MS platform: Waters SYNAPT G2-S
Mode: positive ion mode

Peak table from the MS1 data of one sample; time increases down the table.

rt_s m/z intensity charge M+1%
91 122.0242 7.7e2 - -
91 232.9999 4.6e2 - -
91 100.9328 4.4e2 - -
91 259.0145 3.5e2 - -
95 236.9708 1.8e3 - -
95 263.9936 1.8e3 - -
95 208.9759 1.7e3 - -
95 192.9804 1.3e3 - -
95 285.9446 8.5e2 - -
95 326.0493 8.4e2 - -
95 235.0139 7.9e2 - -
95 190.9638 7.6e2 - -
95 417.9843 5.9e2 - -
95 247.9986 4.7e2 - -
95 325.0094 4.4e2 - -
95 200.1275 3.7e2 - -
95 412.0303 3.6e2 - -
95 185.9276 2.8e2 - -
99 246.1326 5.3e2 - -
99 192.9389 4.3e2 - -
99 307.8592 3.8e2 - -
99 177.9009 3.5e2 - -
103 132.0809 2.0e3 - -
103 179.9169 1.1e3 - -
103 149.9070 9.2e2 - -
103 159.9569 5.4e2 - -
103 218.8665 4.5e2 - -
103 274.9178 3.5e2 - -
103 161.0965 3.5e2 - -
108 213.9232 6.1e2 - -
108 250.9556 5.3e2 - -
108 173.9307 4.4e2 - -
108 275.8875 2.5e2 - -
111 194.1181 1.7e3 - -
111 237.9361 5.3e2 - -
111 133.9114 5.3e2 - -
111 209.9404 5.2e2 - -
111 143.9592 4.5e2 - -
111 287.9184 4.4e2 - -
111 246.8948 3.5e2 - -
111 187.1262 3.0e2 - -
116 136.0762 1.9e3 - -
116 188.9378 5.0e2 - -
119 186.1064 1.8e3 - -
119 302.1958 1.8e3 - -
119 184.0287 1.3e3 - -
119 168.0634 7.6e2 - -
119 113.9869 5.8e2 - -
123 211.1449 8.0e2 - -
123 213.1236 6.8e2 - -
123 133.0630 6.8e2 - -
123 137.9649 4.3e2 - -
128 127.0529 1.1e3 - -
128 581.3177 9.9e2 - -
128 201.0734 9.4e2 - -
128 363.2167 7.9e2 - -
128 295.1641 5.1e2 - -
131 239.1488 1.9e3 - -
131 139.0517 1.6e3 - -
131 360.1996 1.5e3 - -
131 407.2284 1.4e3 - -
131 225.1097 1.2e3 - -
131 179.9908 4.4e2 - -
131 101.9641 3.3e2 - -
136 265.1649 1.2e3 - -
136 123.1171 8.0e2 - -
136 405.2248 7.4e2 - -
140 245.1358 1.9e3 - -
145 285.1238 1.9e3 - -
145 181.0440 7.8e2 - -
145 156.0426 6.7e2 - -
148 541.2833 1.6e3 - -
148 163.0327 1.4e3 - -
148 171.0999 1.1e3 - -
148 397.2413 3.0e2 - -
152 309.1895 8.5e2 - -
156 585.3060 1.2e3 - -
156 251.1270 5.8e2 - -
160 391.1928 2.1e3 - -
160 399.2007 4.9e2 - -
160 132.1027 4.8e2 - -
160 169.9325 3.5e2 - -
160 219.8979 2.9e2 - -
165 317.1562 1.1e3 - -
165 271.1165 6.4e2 - -
165 210.1112 6.3e2 - -
168 187.1268 4.5e2 - -
168 143.9809 4.1e2 - -
168 455.0879 3.2e2 - -
168 130.0085 3.0e2 - -
168 119.0891 2.9e2 - -
168 158.0025 2.1e2 - -
173 138.9639 5.9e2 - -
173 210.9393 2.9e2 - -
177 191.9320 6.9e2 - -
177 173.9307 6.2e2 - -
177 116.9752 5.4e2 - -
177 275.8898 4.7e2 - -
177 243.8837 3.7e2 - -
180 439.2894 6.7e2 - -
180 303.1784 6.3e2 - -
180 250.9552 3.1e2 - -
180 168.9262 3.0e2 - -
180 239.9574 3.0e2 - -
180 149.9272 2.9e2 - -
180 571.2829 2.9e2 - -
180 214.9158 2.8e2 - -
180 115.9799 2.2e2 - -
185 207.0999 1.4e3 - -
185 193.1321 5.0e2 - -
185 273.8560 2.9e2 - -
185 105.9638 2.4e2 - -
188 158.1179 1.4e3 - -
188 348.1745 1.4e3 - -
188 427.2601 7.6e2 - -
188 237.9339 7.6e2 - -
188 308.0882 4.0e2 - -
188 168.9171 4.0e2 - -
188 282.2197 3.8e2 - -
188 110.9611 3.0e2 - -
193 393.2077 1.4e3 - -
193 100.5102 3.5e2 - -
193 182.9627 3.4e2 - -
197 216.1236 1.6e3 - -
197 221.0749 1.3e3 - -
197 347.2035 1.2e3 - -
197 197.9167 7.3e2 - -
197 161.0963 5.4e2 - -
197 221.1162 3.9e2 - -
197 313.8823 2.9e2 - -
197 193.0853 2.7e2 - -
201 370.1868 9.9e2 2 41
201 209.9413 8.6e2 - -
201 266.9154 7.5e2 - -
201 307.8605 5.9e2 - -
201 159.9577 5.9e2 - -
201 199.1811 5.5e2 - -
201 247.8897 4.6e2 - -
201 143.9593 4.4e2 - -
201 174.1284 4.1e2 - -
201 376.2232 3.8e2 - -
201 267.1702 3.7e2 - -
201 263.9042 3.2e2 - -
205 114.9618 2.6e2 - -
208 220.1128 5.4e2 - -
208 214.9183 5.0e2 - -
208 118.0660 3.3e2 - -
208 131.9698 3.2e2 - -
208 182.0586 2.1e2 - -
208 119.9565 1.7e2 - -
213 188.0704 8.1e2 - -
213 291.8585 6.1e2 - -
213 110.9760 5.1e2 - -
213 562.3428 4.1e2 - -
213 238.9371 2.5e2 - -
217 347.1661 1.7e3 - -
217 177.0482 1.0e3 - -
217 251.9013 6.5e2 - -
217 391.2311 5.8e2 - -
217 213.8901 5.1e2 - -
217 110.0091 3.3e2 - -
221 132.0681 1.6e3 - -
221 243.1202 9.3e2 - -
221 392.2018 8.7e2 - -
221 124.9561 7.6e2 - -
221 116.9701 3.4e2 - -
221 252.8971 3.0e2 - -
221 189.9372 2.8e2 - -
221 193.9379 2.7e2 - -
221 115.9785 2.7e2 - -
225 222.9596 8.0e2 - -
225 135.9926 7.8e2 - -
225 414.2665 7.7e2 - -
225 163.0332 5.6e2 - -
225 140.9619 3.6e2 - -
225 296.9043 3.6e2 - -
225 263.9050 3.3e2 - -
225 114.0919 2.3e2 - -
230 144.0776 2.0e3 - -
230 210.1162 1.9e3 - -
230 459.2780 1.1e3 - -
230 254.1426 8.5e2 - -
230 301.0771 5.6e2 - -
230 243.8990 4.3e2 - -
230 291.8642 4.1e2 - -
230 301.1409 2.1e2 - -
233 216.9351 3.7e2 - -
233 144.9924 3.4e2 - -
233 606.3724 3.0e2 - -
233 130.0499 2.9e2 - -
237 158.9618 2.0e3 - -
237 309.9369 1.8e3 - -
237 275.8887 5.6e2 - -
241 248.9028 4.0e2 - -
241 239.9583 2.6e2 - -
245 193.9173 8.1e2 - -
245 612.3274 6.5e2 - -
245 777.4204 3.4e2 - -
245 215.0879 3.1e2 - -
245 142.9884 2.9e2 - -
